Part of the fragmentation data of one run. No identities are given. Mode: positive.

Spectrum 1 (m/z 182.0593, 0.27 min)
strong (>30%): 182.060 141.958
medium (5-30%): 161.022 159.974 153.007 137.033 113.963 109.030 108.960 101.005

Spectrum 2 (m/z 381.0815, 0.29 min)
strong (>30%): 381.084
medium (5-30%): 325.234 289.065 274.081 247.060 208.984 193.033 189.956 184.956 173.999 135.031 95.048
weak (<5%): 337.047 322.131 293.075 287.072 255.065 246.994 159.068 134.047 127.032 116.070

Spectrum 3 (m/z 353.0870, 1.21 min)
strong (>30%): 353.086
medium (5-30%): 351.081 349.689 348.653 342.374 334.039 324.097 318.167 315.182 311.000 306.152 304.940 301.085 285.044 273.070 268.969 213.981 197.920 185.082 179.019 155.981 91.038

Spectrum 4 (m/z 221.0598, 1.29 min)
strong (>30%): 221.060
medium (5-30%): 186.092
weak (<5%): 213.926 211.095 205.043 204.136 201.055 198.986 196.920 193.975 193.133 191.036 187.098 185.087 185.046 171.030 169.059 162.023 157.041 148.059 147.043 108.077

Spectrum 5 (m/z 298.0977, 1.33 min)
strong (>30%): 298.100 136.064
medium (5-30%): 268.972 266.993 266.879 265.032 239.041 210.032 192.884 187.107 183.040 171.976 148.050 147.040 137.064 122.031 105.035 105.001 84.083 84.042
weak (<5%): 281.963 205.008

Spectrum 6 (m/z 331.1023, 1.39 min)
strong (>30%): 331.104
medium (5-30%): 329.193 285.017 217.017 192.811 114.106
weak (<5%): 247.918

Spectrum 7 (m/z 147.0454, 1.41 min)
strong (>30%): 147.046
medium (5-30%): 124.017 119.048 114.967 84.964

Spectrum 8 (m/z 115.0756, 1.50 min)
strong (>30%): 115.077
medium (5-30%): 107.025 97.065 90.948

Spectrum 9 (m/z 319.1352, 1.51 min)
strong (>30%): 319.136
medium (5-30%): 317.238 296.904 261.157 241.878 217.002 204.989 140.071
weak (<5%): 194.947

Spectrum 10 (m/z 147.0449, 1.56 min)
strong (>30%): 147.046
medium (5-30%): 127.048 120.047 119.048 91.041
weak (<5%): 130.968 123.960 105.037

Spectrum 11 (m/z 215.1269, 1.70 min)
strong (>30%): 215.128
medium (5-30%): 213.109 210.045 209.975 207.039 202.055 199.101 197.128 189.062 181.013 177.055 174.968 173.013 172.969 169.046 158.996 147.001 145.029 144.101 130.933 97.989 84.037

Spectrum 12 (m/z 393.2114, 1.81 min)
strong (>30%): 393.216
medium (5-30%): 370.984 367.070 311.062 263.708 233.001 205.007 204.978 177.069 147.044 141.043 127.021 89.058
weak (<5%): 328.177 164.008

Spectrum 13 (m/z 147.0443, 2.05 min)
strong (>30%): 147.041
medium (5-30%): 136.030 131.060 128.951 128.073 119.051 119.033

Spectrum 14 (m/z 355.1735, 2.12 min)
strong (>30%): 355.176 147.048
medium (5-30%): 302.752 301.026 293.038 289.115 216.104 119.051

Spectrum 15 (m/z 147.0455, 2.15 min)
strong (>30%): 147.044
medium (5-30%): 128.117 119.074 119.051 119.021 118.942
weak (<5%): 128.946 118.902

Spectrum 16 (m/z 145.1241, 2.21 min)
strong (>30%): 109.101
medium (5-30%): 127.116 116.986 115.955 110.105 99.082

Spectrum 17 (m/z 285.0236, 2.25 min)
strong (>30%): 285.020 156.013
medium (5-30%): 245.050 219.091 207.102 195.079 158.008 108.042 98.971 85.065
weak (<5%): 262.057 201.977 199.968 157.013 156.995 155.977 130.018

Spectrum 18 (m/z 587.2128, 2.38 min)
strong (>30%): 587.206
medium (5-30%): 585.217 569.185 527.206 510.688 461.188 441.195 375.024 363.178 337.187 309.092 308.045 281.082 269.102 267.155 241.010 236.892 227.106 225.172 221.097 137.061 89.039

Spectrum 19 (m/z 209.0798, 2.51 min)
strong (>30%): 209.080
medium (5-30%): 197.015 191.952 189.003 185.013 184.991 179.000 170.042 167.999 167.023 162.031 161.090 159.013 151.116 143.976 136.931 131.034 127.038 123.021 93.069
weak (<5%): 173.036 144.963

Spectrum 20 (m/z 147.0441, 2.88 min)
strong (>30%): 147.045
medium (5-30%): 120.054 119.047
weak (<5%): 123.964 109.102 91.067

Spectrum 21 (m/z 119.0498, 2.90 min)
strong (>30%): 119.051
medium (5-30%): 116.021 91.050

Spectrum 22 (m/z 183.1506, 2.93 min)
strong (>30%): 183.153 156.138 141.957
medium (5-30%): 177.991 159.972

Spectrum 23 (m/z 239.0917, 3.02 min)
strong (>30%): 239.090
medium (5-30%): 235.070 233.032 227.132 220.001 215.895 213.926 212.066 199.004 181.087 170.995 158.999 151.044 147.047
weak (<5%): 225.033 201.007 198.906

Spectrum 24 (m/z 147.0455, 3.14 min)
strong (>30%): 147.044
medium (5-30%): 129.085 119.048 100.109 91.052
weak (<5%): 112.964

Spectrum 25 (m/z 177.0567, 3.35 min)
strong (>30%): 177.053
medium (5-30%): 175.032 173.987 172.949 167.089 166.017 161.020 159.972 149.943 147.097 147.044 146.020 145.028 133.068 133.039 130.047 123.125 121.064 115.108 93.034
weak (<5%): 147.009 117.033

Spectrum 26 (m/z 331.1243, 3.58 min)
strong (>30%): 331.123 250.097
medium (5-30%): 329.118 323.867 322.116 320.263 319.077 305.125 284.016 281.055 269.066 263.090 247.128 241.096 236.056 217.063 216.980 191.039 158.000 156.037 149.062 149.016

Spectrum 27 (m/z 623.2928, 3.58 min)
strong (>30%): 299.195 282.180 281.175 147.123
medium (5-30%): 560.246 555.809 504.866 461.231 403.982 397.022 247.937 223.954 207.144 205.000 189.130 189.050 162.143 161.136 143.088 134.106 133.047 123.083

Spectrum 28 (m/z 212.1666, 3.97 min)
strong (>30%): 212.165
medium (5-30%): 206.936 205.014 200.109 195.104 192.898 190.040 188.853 182.115 180.188 175.989 167.055 166.102 162.010 148.995 147.117 147.000 146.961 144.056 131.930 125.991 107.087

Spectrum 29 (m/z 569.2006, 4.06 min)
strong (>30%): 569.203
medium (5-30%): 566.261 517.112 509.181 297.064 197.094
weak (<5%): 567.260 565.144 548.610 526.693 524.991 486.401 485.036 484.585 399.085 394.044 346.022 340.062 317.133 267.088 252.148 247.103

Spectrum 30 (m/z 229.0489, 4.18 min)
strong (>30%): 229.049
medium (5-30%): 222.125 220.942 195.034 186.960 149.981 136.952 129.942
weak (<5%): 151.879 146.963

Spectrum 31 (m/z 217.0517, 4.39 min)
strong (>30%): 217.051
medium (5-30%): 202.026 174.036 136.923
weak (<5%): 210.007 206.012 204.978 201.015 197.040 193.006 189.958 188.081 175.098 174.139 165.024 162.011 160.976 138.035 133.929 131.002 105.034 95.088

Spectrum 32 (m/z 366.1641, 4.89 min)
strong (>30%): 357.659 357.162
medium (5-30%): 366.159 359.248 359.152 356.106 355.156 347.896 344.688 314.112 284.121 283.117 277.220 237.799 233.103 224.064 213.887 171.121 167.073 123.019 121.096 95.053

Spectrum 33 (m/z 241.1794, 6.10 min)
strong (>30%): 153.087 139.073 81.032
medium (5-30%): 241.180 237.030 220.012 218.006 206.970 197.780 184.140 183.137 176.980 175.973 175.029 156.971 151.943 147.026 142.060 103.053

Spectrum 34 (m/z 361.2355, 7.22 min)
strong (>30%): 361.238
medium (5-30%): 359.217 328.071 317.056 309.950 243.128
weak (<5%): 359.269 359.153 345.282 342.162 341.232 341.061 339.157 337.070 302.774 282.854 278.973 277.299 263.018 228.216 221.027 149.013

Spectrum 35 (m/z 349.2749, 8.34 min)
strong (>30%): 349.277
medium (5-30%): 331.272 304.275 294.208 293.201 276.212 261.232 259.905 237.229 233.076 232.942 220.068 205.957 196.941 194.988 187.027 180.148 179.146 161.129 123.086 109.109

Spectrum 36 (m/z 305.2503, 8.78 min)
strong (>30%): 305.251
medium (5-30%): 301.174 284.931 259.193 231.213 221.033 215.023 202.987 187.958 163.116 159.113 149.133 147.118 135.117 133.096 121.101 119.012 111.078 107.081 94.074 93.062 81.072

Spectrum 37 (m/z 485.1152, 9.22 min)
strong (>30%): 485.114
weak (<5%): 482.966 470.052 469.240 468.258 456.859 448.962 447.100 445.282 435.784 431.242 429.521 408.668 406.827 393.266 391.660 371.098 366.887 363.830 352.019 192.107 145.986

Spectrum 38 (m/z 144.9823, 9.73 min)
strong (>30%): 144.985 121.967
medium (5-30%): 131.957 122.973 99.029
weak (<5%): 122.094

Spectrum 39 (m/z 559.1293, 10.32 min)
strong (>30%): 559.131
medium (5-30%): 372.105 312.937 283.032
weak (<5%): 448.132 389.166 366.233 288.035 287.027 223.067

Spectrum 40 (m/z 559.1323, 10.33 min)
strong (>30%): 559.132
weak (<5%): 551.080 545.441 539.405 529.229 516.897 505.111 480.679 380.800 373.103 373.067 371.091 357.070 297.110 295.092 287.014 269.999 267.993 237.981 225.074 207.961 159.915

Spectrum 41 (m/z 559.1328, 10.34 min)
strong (>30%): 559.132
weak (<5%): 556.979 553.078 551.058 516.971 511.775 439.195 431.096 373.111 371.096 365.113 357.072 356.066 302.014 301.901 299.053 288.972 267.154 225.960 225.044 192.976 185.125

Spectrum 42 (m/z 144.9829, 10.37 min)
strong (>30%): 144.985 123.968 121.968
medium (5-30%): 132.963 131.964
weak (<5%): 121.947

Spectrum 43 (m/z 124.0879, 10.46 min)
strong (>30%): 124.086
medium (5-30%): 107.059

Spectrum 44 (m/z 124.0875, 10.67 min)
strong (>30%): 124.088
medium (5-30%): 121.963

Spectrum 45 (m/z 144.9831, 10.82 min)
strong (>30%): 144.980 121.966
medium (5-30%): 131.962 123.964 123.948 122.973 117.963 104.046

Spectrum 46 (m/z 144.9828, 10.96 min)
strong (>30%): 144.983 121.967
medium (5-30%): 133.975 131.964 123.965 104.047 103.969

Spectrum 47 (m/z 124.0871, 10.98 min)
strong (>30%): 124.086
weak (<5%): 115.963

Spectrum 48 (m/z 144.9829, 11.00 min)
strong (>30%): 144.985 121.967
medium (5-30%): 140.036 131.963 125.963 123.965 121.941 85.040

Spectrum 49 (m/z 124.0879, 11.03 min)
strong (>30%): 124.088 124.041
medium (5-30%): 123.966 123.092 123.083

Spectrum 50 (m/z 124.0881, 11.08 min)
strong (>30%): 124.088
medium (5-30%): 116.972 83.061

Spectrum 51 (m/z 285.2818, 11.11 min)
strong (>30%): 285.282
medium (5-30%): 282.921 279.903 248.145 223.208 201.192 171.161 163.146 149.131 112.091 111.117 107.087 103.076 101.060 100.123 97.066 87.045 85.100
weak (<5%): 261.113 173.161 121.100 111.082

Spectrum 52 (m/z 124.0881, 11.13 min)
strong (>30%): 124.088
medium (5-30%): 124.058 124.033 123.965 123.091

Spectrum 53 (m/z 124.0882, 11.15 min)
strong (>30%): 124.088
weak (<5%): 116.972

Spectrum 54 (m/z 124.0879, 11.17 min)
strong (>30%): 124.087
medium (5-30%): 115.965

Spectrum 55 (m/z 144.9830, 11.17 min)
strong (>30%): 144.985 121.967
medium (5-30%): 131.965 103.937
weak (<5%): 123.949 121.885 77.970

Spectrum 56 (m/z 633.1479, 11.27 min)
strong (>30%): 633.151
weak (<5%): 629.494 564.948 516.890 511.425 504.954 471.659 446.121 373.093 372.099 371.089 357.093 357.065 278.201 229.045 226.056 224.065 223.063 170.054 169.038 148.059 105.001

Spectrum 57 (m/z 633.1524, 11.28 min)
strong (>30%): 633.148
weak (<5%): 590.906 585.442 584.987 584.951 504.919 448.106 445.888 435.096 374.103 371.114 371.089 357.064 355.069 303.032 299.067 286.942 273.914 225.058 215.068 207.034 161.955

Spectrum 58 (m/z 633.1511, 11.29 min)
strong (>30%): 633.153
medium (5-30%): 631.457 631.421 611.521 560.653 539.126 531.902 528.816 511.174 501.874 445.342 371.120 359.050 341.130 194.017 192.041 166.132 91.056
weak (<5%): 587.688 349.720 329.983 261.171

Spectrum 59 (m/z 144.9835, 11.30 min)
strong (>30%): 144.985 121.966
medium (5-30%): 131.963 123.967
weak (<5%): 133.958 129.027 121.924 121.838 117.966

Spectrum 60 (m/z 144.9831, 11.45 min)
strong (>30%): 144.984 121.966
medium (5-30%): 131.963 114.960
weak (<5%): 123.969

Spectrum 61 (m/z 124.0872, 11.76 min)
strong (>30%): 124.088
medium (5-30%): 124.038 123.963
weak (<5%): 123.092 122.961

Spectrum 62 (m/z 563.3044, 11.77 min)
strong (>30%): 563.304
medium (5-30%): 535.266 519.234 447.228 435.254 434.252 434.201 433.243 420.232 391.135 389.177 381.880 373.152 272.137 269.867 80.948
weak (<5%): 506.221 433.205 404.174 338.165 287.082 184.890

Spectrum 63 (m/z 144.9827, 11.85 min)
strong (>30%): 144.983 121.967
medium (5-30%): 131.963
weak (<5%): 132.958 123.962 122.970 122.065 114.955

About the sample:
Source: Citrus medica
Instrument: maXis 4G
Preparation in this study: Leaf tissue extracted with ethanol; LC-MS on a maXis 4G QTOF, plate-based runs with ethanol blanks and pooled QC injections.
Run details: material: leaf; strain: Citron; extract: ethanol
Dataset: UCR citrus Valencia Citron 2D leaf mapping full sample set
